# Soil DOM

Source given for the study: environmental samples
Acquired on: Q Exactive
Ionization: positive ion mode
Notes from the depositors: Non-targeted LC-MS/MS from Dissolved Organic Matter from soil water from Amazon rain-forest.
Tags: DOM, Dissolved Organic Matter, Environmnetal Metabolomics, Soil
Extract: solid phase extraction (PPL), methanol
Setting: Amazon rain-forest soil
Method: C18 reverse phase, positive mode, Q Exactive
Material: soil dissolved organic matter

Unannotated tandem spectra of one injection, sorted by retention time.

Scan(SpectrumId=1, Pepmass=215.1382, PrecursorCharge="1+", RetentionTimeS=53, data={84.0804: 2.0, 95.0486: 1.6, 97.0759: 1.8, 98.0594: 1.4, 100.0754: 2.4, 114.0541: 2.1, 116.0701: 46.3, 120.0797: 1.4, 124.0749: 2.1, 137.1070: 2.9, 138.0909: 3.2, 141.0647: 1.4, 151.0381: 1.6, 152.0695: 1.3, 155.0802: 1.9, 156.0649: 1.3, 156.1009: 1.7, 169.0486: 2.2, 169.0958: 2.7, 170.0802: 1.6, 173.0910: 2.0, 173.1277: 6.9, 197.0915: 2.5, 197.1273: 24.5, 198.0743: 1.4, 198.1121: 1.3, 215.1379: 100.0})

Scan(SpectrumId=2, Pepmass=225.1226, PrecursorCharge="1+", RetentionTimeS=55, data={81.0697: 11.4, 84.0442: 2.9, 96.0805: 4.6, 98.0961: 91.7, 164.1062: 7.0, 179.0812: 2.7, 179.1170: 1.9, 180.0647: 1.9, 181.1328: 15.0, 207.0768: 2.6, 207.1126: 2.6, 225.1221: 100.0})

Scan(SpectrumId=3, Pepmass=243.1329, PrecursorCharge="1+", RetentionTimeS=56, data={81.0696: 10.0, 84.0443: 4.0, 84.0806: 3.8, 86.0599: 2.9, 95.0489: 3.6, 96.0806: 5.3, 98.0597: 2.8, 98.0960: 100.0, 111.0434: 2.8, 123.0437: 3.0, 137.0592: 2.9, 139.0383: 3.8, 140.0699: 3.0, 151.0387: 3.9, 164.1064: 7.3, 165.0538: 4.3, 179.0327: 3.7, 180.0885: 2.9, 181.1327: 42.9, 183.0763: 3.0, 183.1122: 3.4, 197.0433: 3.9, 197.0919: 3.1, 225.0393: 3.4, 225.1222: 26.7, 226.0697: 2.8, 226.1060: 5.4, 243.1315: 78.0})

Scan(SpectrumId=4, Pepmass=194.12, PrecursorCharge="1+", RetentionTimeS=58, data={107.0486: 3.7, 134.0596: 1.1, 135.0435: 44.3, 141.9696: 1.3, 147.0629: 1.3, 148.0753: 4.8, 153.0154: 1.1, 166.0494: 1.2, 166.0850: 1.6, 170.9721: 1.5, 171.0256: 5.1, 176.0684: 3.9, 176.0816: 1.0, 177.0650: 1.4, 194.1165: 100.0})

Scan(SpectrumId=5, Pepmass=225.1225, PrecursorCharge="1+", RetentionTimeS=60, data={81.0696: 5.7, 95.0486: 1.0, 96.0801: 1.9, 98.0960: 35.7, 107.0485: 0.9, 123.0435: 1.7, 137.0587: 2.0, 137.1063: 3.8, 138.0568: 0.9, 151.0379: 2.2, 151.0745: 1.0, 164.1070: 3.3, 165.0176: 1.0, 165.0535: 2.3, 165.0650: 2.8, 165.1012: 3.4, 166.0485: 1.0, 166.0852: 1.1, 179.0323: 2.7, 179.0806: 2.3, 179.1170: 3.2, 180.0650: 3.9, 181.1328: 7.5, 207.0276: 1.9, 207.0763: 5.9, 207.1120: 6.4, 208.0594: 2.4, 225.1220: 100.0})

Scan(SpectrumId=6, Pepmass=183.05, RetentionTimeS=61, data={90.9473: 14.2, 102.0493: 4.4, 106.9420: 2.0, 108.9578: 3.4, 113.9632: 56.3, 119.0520: 100.0, 125.9603: 2.5, 130.9659: 3.1, 131.9736: 24.6, 141.9580: 16.9, 148.9763: 4.7, 159.9685: 19.3})

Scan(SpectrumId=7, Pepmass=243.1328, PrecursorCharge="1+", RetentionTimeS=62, data={79.0541: 3.1, 81.0696: 6.4, 95.0488: 3.3, 96.0804: 7.5, 98.0596: 6.2, 98.0960: 65.0, 100.0753: 5.5, 111.0434: 3.3, 123.0437: 3.0, 137.0589: 7.0, 139.0384: 6.9, 144.0651: 6.9, 151.0385: 3.3, 154.0854: 3.2, 165.0173: 3.4, 165.0540: 11.1, 169.0967: 3.4, 179.0336: 7.2, 181.1329: 19.3, 183.0641: 5.7, 183.1119: 6.5, 184.0962: 3.0, 197.0434: 5.8, 198.0754: 6.4, 201.1227: 16.0, 225.0381: 5.5, 225.1226: 39.3, 243.1333: 100.0})

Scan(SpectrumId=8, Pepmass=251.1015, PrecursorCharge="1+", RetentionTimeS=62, data={84.0806: 1.8, 88.0389: 4.2, 100.0752: 1.7, 116.0701: 4.6, 146.0595: 1.6, 152.0698: 3.4, 156.0648: 1.4, 167.0392: 1.8, 174.0904: 1.8, 179.0812: 1.5, 189.0108: 1.7, 189.1017: 1.4, 191.1170: 1.6, 194.9405: 3.6, 204.0637: 1.4, 205.0612: 2.2, 205.0969: 7.0, 206.0802: 2.0, 207.1119: 1.4, 207.1850: 1.7, 219.0747: 1.5, 223.1066: 1.5, 232.9281: 1.5, 233.0554: 1.8, 233.0912: 14.3, 233.1277: 3.8, 234.0746: 4.1, 251.1024: 100.0})

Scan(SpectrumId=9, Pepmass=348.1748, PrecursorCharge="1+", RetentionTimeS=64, data={96.0439: 6.6, 114.0546: 7.2, 124.0393: 9.4, 124.0750: 9.9, 126.0545: 6.0, 138.0543: 10.4, 151.0862: 6.7, 152.0699: 7.8, 155.0811: 6.8, 156.0650: 8.6, 166.0492: 8.7, 169.0967: 17.3, 197.0919: 7.4, 201.0858: 21.0, 211.1074: 7.1, 215.1018: 20.4, 225.0866: 6.6, 229.1174: 23.1, 243.0965: 48.8, 246.1433: 26.5, 270.1433: 38.8, 271.1271: 6.8, 285.1073: 24.1, 288.1539: 100.0, 295.0792: 5.9, 313.0528: 6.6, 313.0899: 7.8, 330.1646: 36.1})

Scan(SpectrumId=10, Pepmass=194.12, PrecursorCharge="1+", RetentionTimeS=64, data={107.0485: 3.2, 135.0434: 41.7, 141.9695: 2.2, 148.0748: 3.8, 150.0906: 1.7, 153.0153: 2.7, 166.0853: 1.2, 170.9721: 1.6, 171.0257: 7.5, 173.0049: 2.0, 176.0694: 5.2, 176.1050: 1.1, 194.1166: 100.0})

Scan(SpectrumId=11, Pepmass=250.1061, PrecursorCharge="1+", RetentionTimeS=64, data={84.0805: 1.3, 98.0597: 2.9, 99.0436: 1.2, 100.1116: 1.4, 111.0438: 4.3, 122.0595: 1.3, 126.0544: 4.2, 138.0546: 3.6, 140.0700: 4.2, 150.0546: 1.4, 153.0536: 1.3, 158.0809: 1.3, 164.0700: 1.3, 176.0707: 1.3, 186.0909: 1.7, 190.0854: 4.5, 197.0792: 1.3, 204.0641: 1.5, 204.1012: 1.6, 208.9544: 3.7, 215.0540: 1.8, 215.0904: 1.2, 218.1009: 1.7, 226.9227: 2.8, 232.0594: 1.2, 232.0959: 3.2, 232.1153: 3.5, 250.1066: 100.0})

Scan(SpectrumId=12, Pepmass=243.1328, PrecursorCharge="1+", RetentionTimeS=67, data={81.0697: 11.3, 96.0804: 5.6, 98.0960: 100.0, 100.0391: 2.9, 100.1114: 3.2, 114.0910: 3.1, 123.0433: 5.1, 124.0749: 6.4, 125.0593: 5.2, 137.0589: 6.7, 139.0383: 6.7, 164.1064: 8.2, 165.0537: 11.7, 179.0328: 6.5, 179.0680: 4.4, 181.1325: 30.1, 183.0632: 4.8, 183.1120: 6.6, 197.0432: 6.1, 197.1285: 3.0, 198.0754: 5.1, 201.1226: 8.6, 225.0392: 6.6, 225.0753: 6.8, 225.1222: 32.9, 225.1568: 10.9, 226.1063: 7.3, 243.1299: 70.8})

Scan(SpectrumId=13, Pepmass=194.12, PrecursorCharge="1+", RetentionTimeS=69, data={107.0484: 3.6, 135.0434: 37.9, 141.9694: 1.7, 148.0750: 4.3, 152.0699: 0.9, 170.9725: 2.8, 171.0257: 0.9, 176.0327: 0.8, 176.0691: 5.2, 176.1058: 1.0, 177.0646: 0.8, 194.1166: 100.0})

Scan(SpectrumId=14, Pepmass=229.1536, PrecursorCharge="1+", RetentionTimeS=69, data={84.0803: 3.4, 95.0487: 2.8, 98.0961: 5.7, 100.0750: 3.6, 109.0643: 3.0, 111.0434: 3.0, 123.0433: 2.9, 128.0700: 4.5, 137.0585: 2.9, 138.0901: 2.7, 146.0809: 5.4, 151.0383: 4.0, 153.0537: 2.7, 155.1170: 5.5, 165.0537: 5.3, 169.0484: 4.8, 169.0963: 2.8, 170.0803: 6.0, 173.1278: 13.8, 183.0637: 3.6, 184.0960: 3.6, 187.1071: 3.3, 211.0584: 4.1, 211.1098: 4.3, 211.1439: 3.1, 212.0908: 4.4, 212.1266: 3.0, 229.1535: 100.0})

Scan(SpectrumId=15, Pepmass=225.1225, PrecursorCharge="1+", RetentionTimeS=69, data={81.0695: 6.1, 95.0486: 2.2, 98.0960: 45.8, 107.0481: 2.1, 123.0433: 2.3, 124.0748: 2.1, 137.0587: 1.7, 137.0955: 1.8, 151.0379: 2.0, 161.0589: 2.5, 165.0170: 4.5, 165.0533: 8.7, 165.0653: 1.8, 165.1012: 6.0, 166.0485: 5.0, 166.0851: 2.1, 179.0323: 5.0, 179.0683: 4.2, 179.0814: 1.9, 179.1166: 7.1, 180.0650: 7.6, 181.1328: 12.0, 207.0268: 2.3, 207.0783: 8.0, 207.1134: 8.9, 208.0587: 5.5, 208.0946: 2.0, 225.1218: 100.0})

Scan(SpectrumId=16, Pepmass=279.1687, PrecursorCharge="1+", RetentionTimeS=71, data={84.0806: 2.3, 112.0752: 17.1, 149.0228: 2.4, 150.0912: 0.5, 162.0909: 4.4, 219.1481: 2.1, 220.1332: 4.8, 233.1285: 0.6, 233.1639: 7.1, 235.0700: 1.3, 235.1068: 0.6, 237.9059: 0.6, 247.1789: 0.6, 261.0853: 2.2, 261.1236: 1.9, 261.1586: 26.7, 279.1688: 100.0})

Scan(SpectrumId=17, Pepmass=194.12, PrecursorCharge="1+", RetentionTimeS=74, data={107.0484: 2.7, 135.0434: 44.8, 136.0750: 1.0, 141.9696: 1.1, 148.0748: 3.7, 148.1110: 1.1, 149.0594: 1.9, 166.0855: 1.2, 170.9720: 2.4, 176.0684: 5.4, 176.1055: 1.0, 194.1165: 100.0})

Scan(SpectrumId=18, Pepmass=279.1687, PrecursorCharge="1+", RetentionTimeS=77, data={84.0806: 2.2, 98.0591: 0.5, 98.0957: 0.8, 112.0751: 13.8, 134.0960: 0.6, 139.0377: 0.6, 149.0228: 4.7, 155.0892: 0.6, 162.0906: 4.8, 163.0382: 0.6, 182.1156: 0.5, 219.0776: 0.6, 219.1485: 0.7, 220.1322: 2.6, 233.1638: 10.1, 235.1791: 0.7, 237.9081: 0.6, 261.0859: 2.9, 261.1246: 2.3, 261.1583: 22.7, 279.1687: 100.0})

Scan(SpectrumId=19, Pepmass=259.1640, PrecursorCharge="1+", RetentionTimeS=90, data={79.0541: 2.7, 82.0650: 2.5, 96.0805: 12.1, 110.0595: 6.5, 111.0436: 10.1, 114.0909: 42.9, 128.0702: 7.5, 135.0431: 3.3, 139.0383: 2.5, 146.0806: 26.3, 153.0540: 10.5, 156.0653: 2.6, 163.0387: 5.9, 167.0329: 2.7, 167.0696: 2.7, 181.0121: 3.4, 181.0487: 9.0, 195.0638: 3.4, 199.0587: 8.5, 206.1164: 2.5, 209.0440: 3.1, 214.1061: 2.7, 223.1438: 6.8, 224.1274: 15.0, 241.0686: 3.2, 241.1537: 100.0, 242.1379: 27.0, 259.1648: 74.1})

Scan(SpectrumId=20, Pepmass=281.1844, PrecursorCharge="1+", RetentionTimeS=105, data={84.0805: 0.9, 96.0803: 1.1, 112.0751: 1.7, 150.0542: 1.9, 182.1166: 2.1, 219.1486: 2.6, 221.0435: 1.9, 245.1640: 3.8, 263.0172: 1.9, 263.0558: 0.8, 263.1004: 1.9, 263.1426: 1.7, 263.1741: 42.1, 281.1844: 100.0})

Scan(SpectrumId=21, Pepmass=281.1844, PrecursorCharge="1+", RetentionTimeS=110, data={84.0804: 1.1, 96.0803: 1.9, 150.0542: 1.5, 150.0907: 1.2, 152.1067: 1.8, 219.1482: 1.6, 245.1640: 3.8, 263.0539: 1.5, 263.0995: 2.0, 263.1740: 46.3, 281.1844: 100.0})

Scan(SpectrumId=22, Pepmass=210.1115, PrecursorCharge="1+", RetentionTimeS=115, data={117.0540: 5.6, 120.0801: 4.6, 134.0590: 3.3, 150.0542: 7.6, 150.0905: 3.6, 151.0386: 3.8, 164.0693: 5.5, 164.1062: 2.9, 165.0539: 100.0, 178.0490: 19.4, 178.0848: 3.7, 182.0806: 3.1, 192.0633: 8.4, 192.1010: 14.2, 210.1114: 62.6})

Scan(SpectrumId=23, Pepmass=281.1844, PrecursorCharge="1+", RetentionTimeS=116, data={96.0805: 1.5, 114.0907: 1.2, 150.0542: 1.1, 152.1066: 1.0, 219.1487: 2.4, 245.1634: 3.6, 263.1741: 47.9, 281.1842: 100.0})

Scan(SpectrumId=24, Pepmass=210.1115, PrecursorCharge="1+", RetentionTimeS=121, data={117.0540: 3.4, 134.0596: 2.5, 150.0542: 5.2, 150.0907: 2.8, 165.0539: 100.0, 178.0491: 19.7, 178.0854: 2.5, 192.0640: 6.2, 192.1005: 6.6, 210.1115: 48.8})

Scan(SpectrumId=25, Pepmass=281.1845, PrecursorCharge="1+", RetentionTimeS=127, data={96.0814: 1.3, 114.0911: 1.7, 150.0542: 3.0, 219.1482: 2.3, 245.1639: 4.0, 263.0168: 1.3, 263.1047: 2.0, 263.1411: 1.5, 263.1740: 45.4, 281.1842: 100.0})

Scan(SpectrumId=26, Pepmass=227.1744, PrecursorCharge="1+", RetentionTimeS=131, data={79.0540: 1.8, 96.0803: 18.9, 97.0643: 0.9, 113.1067: 3.8, 114.0908: 13.8, 115.0748: 0.8, 139.0383: 0.8, 167.0328: 0.9, 195.0277: 0.8, 209.1638: 23.4, 227.1743: 100.0})

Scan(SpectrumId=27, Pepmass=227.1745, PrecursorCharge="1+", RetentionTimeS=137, data={79.0540: 1.8, 96.0803: 20.1, 97.0644: 0.8, 113.1068: 3.7, 114.0908: 13.9, 115.0748: 0.9, 167.0330: 0.7, 195.0279: 0.7, 209.1639: 23.9, 227.1744: 100.0})

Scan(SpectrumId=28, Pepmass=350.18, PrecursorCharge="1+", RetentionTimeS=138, data={95.0489: 34.5, 139.0387: 37.2, 141.0537: 31.5, 161.0590: 31.8, 167.0333: 30.4, 167.0699: 29.8, 177.0537: 61.4, 179.0697: 31.7, 193.0490: 68.6, 195.0644: 30.3, 199.0595: 36.8, 205.0487: 33.3, 219.0644: 32.8, 223.0577: 58.5, 227.0541: 66.8, 237.0736: 39.1, 241.0699: 100.0, 255.0478: 72.4, 255.0851: 87.3, 259.0799: 33.3, 269.0643: 92.1, 283.0434: 71.3, 283.0770: 30.5, 297.0579: 90.6, 297.0950: 63.1, 315.0679: 94.8, 315.1015: 43.4, 332.1150: 67.7})

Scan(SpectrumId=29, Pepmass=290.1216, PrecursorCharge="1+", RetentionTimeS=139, data={88.0753: 7.7, 99.0437: 8.4, 121.0644: 21.6, 126.0543: 23.0, 138.0543: 100.0, 141.0539: 7.9, 144.0649: 23.4, 149.0592: 13.6, 151.0385: 7.9, 167.0697: 18.5, 168.0651: 22.6, 177.0536: 16.9, 181.0852: 8.7, 186.0758: 8.3, 195.0644: 20.9, 195.1011: 7.8, 209.0800: 24.4, 213.0744: 8.3, 223.0578: 14.7, 227.0904: 21.3, 237.0748: 40.1, 237.1111: 21.8, 241.0333: 17.2, 241.0698: 16.1, 255.0499: 12.7, 255.0846: 46.6, 273.0589: 15.4, 273.0950: 41.5})

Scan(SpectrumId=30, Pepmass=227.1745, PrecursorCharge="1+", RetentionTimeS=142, data={79.0541: 1.7, 96.0803: 19.1, 97.0645: 0.8, 113.1068: 3.7, 114.0909: 13.8, 115.0748: 1.0, 167.0331: 0.5, 167.0694: 0.5, 209.1640: 23.8, 227.1745: 100.0})
